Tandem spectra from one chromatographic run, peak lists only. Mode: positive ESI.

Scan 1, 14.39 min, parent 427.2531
89.062 61
123.116 97
133.086 104
139.110 68
143.094 108
145.039 47
151.071 48
175.106 51
185.117 302
196.118 72
202.109 568
216.130 76
217.102 76
217.122 57
227.156 78
227.180 78
235.095 59
235.114 163
258.167 109
266.128 63
271.130 64
285.197 109
297.181 67
298.194 156
322.084 69
339.084 47
339.363 71
349.216 193
351.058 97
369.130 50
391.223 178
391.742 77
392.203 51
409.131 91
409.205 91
427.251 999

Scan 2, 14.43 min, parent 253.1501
135.120 41
140.040 7
149.097 22
165.130 7
177.134 23
179.085 63
179.121 15
181.933 15
197.113 58
197.128 16
208.180 33
217.134 26
217.165 50
225.108 9
235.077 107
235.129 27
235.145 99
235.161 206
253.153 999

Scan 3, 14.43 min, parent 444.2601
115.034 19
123.115 32
147.069 10
159.065 8
168.184 8
173.088 16
186.137 14
190.102 16
190.112 14
214.128 12
214.138 12
216.120 193
230.137 231
244.202 9
256.155 6
269.174 13
273.175 23
291.199 10
298.043 21
298.190 14
298.212 7
312.221 7
426.196 12
426.234 74
444.255 999

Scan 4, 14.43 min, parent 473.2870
102.093 98
123.120 11
158.087 19
165.130 19
184.160 27
195.154 14
223.138 67
227.170 67
229.177 15
233.139 23
247.099 23
247.161 8
301.044 26
302.191 26
329.155 36
416.221 10
426.276 41
473.283 999

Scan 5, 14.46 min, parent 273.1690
58.068 18
81.069 12
85.068 12
86.097 20
123.117 19
140.144 41
143.959 30
149.136 19
153.102 13
160.127 16
163.151 15
173.134 34
175.152 14
182.153 44
185.051 16
185.155 11
190.985 32
191.106 17
199.181 34
200.847 11
202.106 20
209.115 18
209.133 10
219.136 19
227.025 11
227.054 15
227.137 19
227.176 999
231.073 11
232.007 11
232.020 14
237.153 12
245.122 20
255.161 48
255.220 14
273.170 484

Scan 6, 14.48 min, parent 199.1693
55.056 31
55.061 10
69.072 311
71.052 53
83.088 57
111.051 66
111.118 999
123.081 77
157.974 35
158.042 175
169.097 54
181.153 75

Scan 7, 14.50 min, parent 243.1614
57.072 30
71.092 49
81.069 39
83.088 50
85.064 26
109.105 29
123.115 49
123.122 20
126.060 16
133.098 75
133.108 54
155.129 44
155.144 27
169.121 271
183.052 10
183.111 10
197.034 10
197.092 30
201.062 70
201.178 46
201.190 50
215.068 64
215.112 10
225.056 21
225.093 11
225.109 42
225.153 292
243.160 999

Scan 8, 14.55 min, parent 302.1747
93.069 42
121.063 88
121.069 16
123.118 145
130.064 398
131.067 483
132.068 125
132.078 33
132.105 50
134.090 51
146.052 53
151.041 420
152.104 215
170.061 57
171.061 38
173.006 38
182.075 29
199.038 41
200.073 41
202.103 186
238.032 45
242.086 23
251.130 69
261.037 47
267.173 166
284.107 49
284.117 147
284.137 74
284.154 98
284.172 147
284.193 25
284.261 98
302.177 999

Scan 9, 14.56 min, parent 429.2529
87.042 10
120.079 20
121.090 6
123.120 19
140.144 20
143.094 7
145.046 17
151.146 7
202.110 28
207.034 12
213.094 20
235.106 32
236.115 79
245.164 9
250.161 18
257.128 72
258.165 58
263.118 23
264.102 20
284.223 19
295.086 14
295.158 19
329.034 15
341.019 177
341.091 15
365.124 21
382.233 22
382.254 25
383.167 44
383.244 11
385.244 11
399.121 11
411.136 28
411.239 62
411.269 45
429.255 999

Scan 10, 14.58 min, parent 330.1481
123.119 97
136.061 67
162.053 198
165.898 50
188.011 43
189.065 44
195.951 44
200.040 51
202.107 83
209.103 39
210.933 59
213.114 59
223.145 42
227.034 76
237.919 62
239.976 37
245.159 56
272.032 59
272.066 138
272.085 83
272.266 67
274.145 37
284.001 113
284.134 72
284.175 45
285.127 48
285.180 42
289.092 38
294.089 38
294.174 64
302.138 36
302.149 39
302.179 55
312.099 40
312.132 123
330.145 999

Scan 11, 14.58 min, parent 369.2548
123.118 249
143.100 403
145.048 305
193.141 586
197.087 355
202.109 999
227.039 339
229.010 340
236.998 390
238.081 260
243.114 833
273.112 279
280.989 377
281.051 942
285.185 570
295.143 290
299.136 389
302.202 391
305.209 295
311.290 298
314.168 399
314.199 399
315.212 499
319.196 502
319.210 854
319.709 402
323.084 606
327.238 509
333.122 308
333.203 513
333.229 718
345.244 209
351.122 316
354.232 688
355.219 212
367.256 431

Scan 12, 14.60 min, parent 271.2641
57.073 15
109.107 61
123.085 86
145.101 116
155.113 84
168.996 25
181.043 52
183.059 52
183.073 26
201.063 82
211.090 126
225.107 290
229.084 44
229.217 351
230.041 88
235.128 30
253.093 200
271.268 999

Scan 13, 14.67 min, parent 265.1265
75.038 129
91.056 120
103.024 48
105.036 110
115.059 108
117.076 65
129.041 68
129.068 68
131.091 55
135.068 69
139.038 42
145.071 86
145.101 151
149.026 95
155.094 74
159.080 90
167.053 62
171.093 94
173.097 141
175.113 71
177.087 95
179.055 256
181.069 137
205.069 933
207.172 52
217.143 999
219.052 71
219.068 106
219.091 141
219.107 124
219.157 952
223.072 152
229.107 208
245.176 363
247.114 749
247.182 403

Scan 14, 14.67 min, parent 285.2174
70.068 130
86.097 13
125.099 11
159.135 18
183.152 61
188.166 122
211.152 14
267.191 31
285.218 999

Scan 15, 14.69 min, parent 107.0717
61.032 999
61.063 26
79.055 25
89.062 103
107.075 78

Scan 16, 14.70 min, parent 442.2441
99.043 8
115.039 15
123.119 48
159.060 10
171.057 12
171.072 13
216.124 195
228.124 474
242.140 16
254.125 10
254.137 16
254.153 6
298.196 10
338.119 33
442.241 999

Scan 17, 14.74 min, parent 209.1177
71.093 12
95.046 14
115.077 15
119.085 47
121.030 176
121.063 78
121.108 47
123.005 119
133.067 33
133.102 99
135.116 99
139.040 999
145.101 34
149.091 78
149.130 52
151.078 53
153.098 141
163.035 785
163.073 173
163.090 73
163.105 36
167.067 221
173.130 206
177.136 19
181.125 77
181.153 77
191.069 237
191.101 20
191.112 20
191.137 187
191.178 296

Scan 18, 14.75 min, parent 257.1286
71.085 16
84.084 16
128.961 17
131.948 31
140.067 26
145.123 103
147.113 29
167.040 28
169.012 17
170.044 17
172.982 25
173.986 30
175.008 66
193.124 26
201.149 23
211.067 25
211.076 19
212.036 308
212.053 41
213.045 79
216.034 172
221.063 30
221.123 20
221.157 29
225.056 20
227.081 32
229.044 20
229.095 23
229.212 24
239.034 69
239.065 37
239.088 30
239.108 60
239.123 60
239.174 58
257.132 999

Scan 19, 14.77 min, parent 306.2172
123.048 182
123.119 364
127.040 92
136.056 159
143.098 98
145.059 33
156.053 51
157.099 34
188.155 37
188.974 75
190.123 320
190.144 38
193.130 114
200.080 271
202.113 78
218.020 323
219.063 40
219.169 835
219.179 182
233.011 167
234.068 84
234.073 167
235.163 168
247.020 387
260.016 132
261.153 999
265.048 89
271.104 45
288.155 650
288.176 278
288.200 46
289.140 139

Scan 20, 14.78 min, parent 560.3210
130.066 421
132.086 35
170.070 31
233.166 33
242.088 20
257.010 21
259.046 24
259.067 28
261.162 166
261.184 21
263.942 14
299.108 22
300.077 97
300.171 999
413.161 70
514.204 113
514.241 39
519.189 170
519.212 273

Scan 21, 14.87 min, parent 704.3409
114.090 168
120.081 27
142.086 456
213.049 11
214.133 22
233.165 152
259.152 24
261.160 999
328.189 13
332.132 13
346.213 18
349.063 34
356.048 23
398.170 15
407.157 20
444.184 157
444.212 15
451.178 16
451.195 18
451.204 64
454.181 31
454.198 16
472.189 11
474.296 16
479.193 21
482.258 11
540.246 40
557.276 401
558.279 23
567.279 29
611.309 48
629.304 103
629.338 12
704.341 266

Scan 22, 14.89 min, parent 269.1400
105.066 20
121.105 21
123.002 26
133.065 257
151.075 50
151.082 26
153.090 30
159.115 60
175.110 19
187.145 20
193.141 27
195.117 20
197.076 27
199.052 34
207.035 34
209.078 28
209.107 21
211.160 28
213.055 21
223.060 122
223.070 61
223.106 29
223.142 89
224.032 64
225.055 21
227.089 32
228.022 29
233.126 33
233.188 15
251.042 23
251.107 53
251.131 94
251.146 42
251.162 46
251.195 114
269.140 999

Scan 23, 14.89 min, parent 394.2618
123.120 58
124.112 19
138.136 41
143.098 31
193.136 96
201.113 33
202.106 102
227.136 26
238.064 27
245.149 27
250.216 999
261.161 112
264.135 37
284.191 19
353.051 137
359.156 33
376.115 45

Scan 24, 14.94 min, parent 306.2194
120.078 164
123.114 338
142.035 143
143.097 215
155.040 174
156.047 350
157.061 219
189.128 179
190.128 145
200.072 205
202.107 469
202.118 142
203.007 249
203.990 171
218.026 177
218.156 155
219.173 999
248.034 299
260.097 161
260.125 258
261.155 210
261.164 452
262.090 129
264.095 203
264.131 292
265.018 204
265.063 155
271.157 560
271.180 165
288.060 238
288.115 602
288.161 339
288.203 484
289.090 272
289.119 204
289.140 170

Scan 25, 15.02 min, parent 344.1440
60.054 70
83.051 50
123.114 20
123.120 60
143.096 130
143.113 22
145.029 66
145.044 175
175.037 216
175.055 96
177.056 999
177.084 97
184.137 49
184.169 74
202.106 284
207.060 791
207.072 198
207.083 78
211.063 26
218.104 40
245.151 28
284.869 31
291.207 31
298.067 31
298.092 94
300.145 63
302.208 32
303.086 237
324.214 392
326.212 33
326.232 98
326.253 33
329.080 99

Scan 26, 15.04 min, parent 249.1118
75.028 108
86.095 13
91.055 34
117.070 18
123.044 11
127.056 16
129.071 79
131.055 12
137.059 22
149.060 14
155.086 33
157.100 221
161.095 26
163.057 11
171.080 10
175.113 16
179.051 17
181.066 37
185.097 12
188.018 18
189.071 19
193.088 18
203.077 13
203.098 23
203.144 13
204.116 10
204.137 87
207.083 999
231.119 334
231.214 11
232.132 47

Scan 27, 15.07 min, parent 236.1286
120.081 460
166.086 999
166.108 19
167.037 30
177.994 40
190.122 202
218.119 50
218.195 45

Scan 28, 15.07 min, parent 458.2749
123.117 38
159.062 11
169.133 5
202.108 69
216.122 160
218.138 12
244.156 130
244.197 11
258.169 144
258.195 7
270.162 16
272.118 7
284.193 7
298.195 12
326.228 20
440.190 12
458.272 999

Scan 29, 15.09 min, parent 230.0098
118.939 11
118.946 37
123.085 15
129.059 15
129.064 38
138.061 16
141.962 87
142.943 174
143.000 16
144.994 118
146.977 147
153.154 25
156.081 111
156.088 88
160.952 343
170.154 17
173.108 17
184.079 268
184.111 18
184.137 45
185.895 36
188.983 999
200.022 28
202.138 42
206.998 29
212.069 573
212.104 48
212.119 79
212.139 39
212.167 511
213.121 14

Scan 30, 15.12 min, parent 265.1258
69.071 74
75.026 203
89.043 95
91.057 62
105.034 247
117.074 70
131.088 99
133.101 75
135.060 101
145.069 240
145.098 130
147.078 79
149.018 79
159.079 164
171.087 129
173.101 228
175.102 117
175.112 515
177.093 86
177.123 86
179.047 557
201.065 190
201.128 92
205.067 999
217.141 854
219.078 128
219.097 149
219.155 972
223.948 130
245.163 139
247.012 68
247.110 706
247.140 204
247.155 136
247.196 238
248.118 102

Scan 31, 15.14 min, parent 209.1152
81.067 11
135.081 7
135.123 33
139.036 55
163.034 44
163.114 60
165.051 16
167.065 8
174.059 33
181.044 25
181.126 8
191.070 17
191.101 99
191.121 17
191.138 9
191.149 9
192.068 17
209.114 999

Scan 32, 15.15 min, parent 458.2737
101.019 7
102.097 7
123.115 21
123.123 13
136.062 11
159.062 11
187.094 9
202.107 229
216.126 90
228.115 10
244.155 175
250.150 7
270.174 7
272.096 11
284.175 8
287.201 8
326.226 31
440.260 24
440.305 9
458.276 999

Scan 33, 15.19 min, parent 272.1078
119.084 46
121.103 64
122.002 13
131.085 7
149.096 206
158.113 10
165.086 15
165.093 42
167.104 8
177.104 16
202.110 8
213.058 347
219.177 15
230.085 23
237.166 15
272.104 999

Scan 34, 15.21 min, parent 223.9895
122.031 37
136.020 20
136.940 29
137.965 100
138.973 92
139.036 20
139.053 26
141.934 106
149.019 19
150.029 72
152.017 19
158.971 26
164.016 203
166.087 28
167.972 24
168.001 32
171.013 54
177.054 21
178.062 33
178.103 37
181.031 49
181.990 57
182.120 25
182.962 566
182.997 68
183.050 153
188.016 34
199.042 35
201.057 98
206.026 999
206.124 59
206.155 59
207.030 40
207.157 22
208.033 544
210.113 30

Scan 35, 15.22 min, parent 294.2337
114.946 60
123.119 77
159.944 18
175.979 18
188.010 172
202.112 158
206.028 20
228.123 21
292.216 71
294.234 999

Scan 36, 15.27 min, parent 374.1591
73.049 84
74.043 19
74.053 32
122.109 17
145.018 14
145.028 42
177.054 558
181.089 10
184.137 51
202.105 74
268.004 75
268.014 73
268.993 87
269.006 114
269.999 421
270.028 44
285.184 25
288.000 25
303.181 26
321.092 13
342.028 28
356.062 85
356.146 56
357.057 88
357.069 28
358.062 999
374.160 58

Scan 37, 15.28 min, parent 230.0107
95.087 11
114.949 14
118.945 64
141.960 45
142.946 74
143.004 17
144.993 40
146.974 70
147.956 22
149.130 35
155.949 22
156.083 69
160.954 238
166.158 86
166.170 25
167.148 42
178.968 14
183.977 18
184.072 79
184.133 31
184.172 17
186.085 37
186.095 13
188.105 32
188.984 820
194.045 12
194.155 300
195.135 37
202.090 45
202.137 102
212.068 114
212.107 120
212.133 13
212.166 999
213.153 31
230.009 12

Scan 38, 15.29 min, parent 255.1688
101.027 23
114.091 83
127.037 42
149.092 32
159.110 42
161.098 21
167.066 36
173.017 18
181.170 19
183.083 19
191.106 32
191.143 19
195.108 42
199.054 500
199.126 20
201.074 35
201.127 32
208.955 43
209.118 196
209.161 20
209.177 19
211.092 37
219.101 132
219.146 109
219.214 28
227.116 127
227.130 30
227.176 588
236.989 39
237.112 680
237.148 87
237.164 37
237.177 32
237.190 23
237.215 17
255.172 999

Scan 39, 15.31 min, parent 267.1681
75.025 36
77.031 9
107.051 33
123.005 58
123.083 35
129.068 131
142.124 102
151.033 20
177.074 14
179.063 56
179.076 28
181.066 44
193.149 29
207.073 138
207.116 30
211.122 46
221.076 31
221.152 47
221.167 47
225.096 32
225.109 56
231.122 83
239.190 32
249.041 17
249.134 652
250.971 52
267.167 999

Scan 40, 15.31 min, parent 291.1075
81.076 13
95.085 10
99.044 52
99.055 11
123.041 16
123.121 37
124.117 16
127.041 16
147.081 17
147.123 13
157.068 18
157.103 22
159.065 999
161.063 13
202.109 44
203.063 20
217.082 16
227.190 21
230.870 16
233.155 16
245.094 33
245.150 83
254.868 71
255.155 34
255.210 91
258.858 17
272.913 23
273.142 23
273.191 79
273.217 26
273.253 44

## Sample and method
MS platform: TripleTOF 5600
Preparation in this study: Cell-free supernatant lyophilized, extracted with cold acetone, resuspended in water:acetonitrile 95:5. Phenyl-Hexyl nanoLC, TripleTOF 5600+ ESI positive, data-dependent acquisition.
Study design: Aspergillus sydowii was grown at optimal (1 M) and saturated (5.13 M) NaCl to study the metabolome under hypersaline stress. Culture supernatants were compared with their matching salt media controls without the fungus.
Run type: medium control
Material: culture medium
Treatment: 5.13 M NaCl
Method: TripleTOF 5600+ positive, Phenyl-Hexyl nanoLC
Study: Untargeted Metabolomics of cell-free extracts from Aspergillus sydowii grown under low- and high-salt conditions
Repository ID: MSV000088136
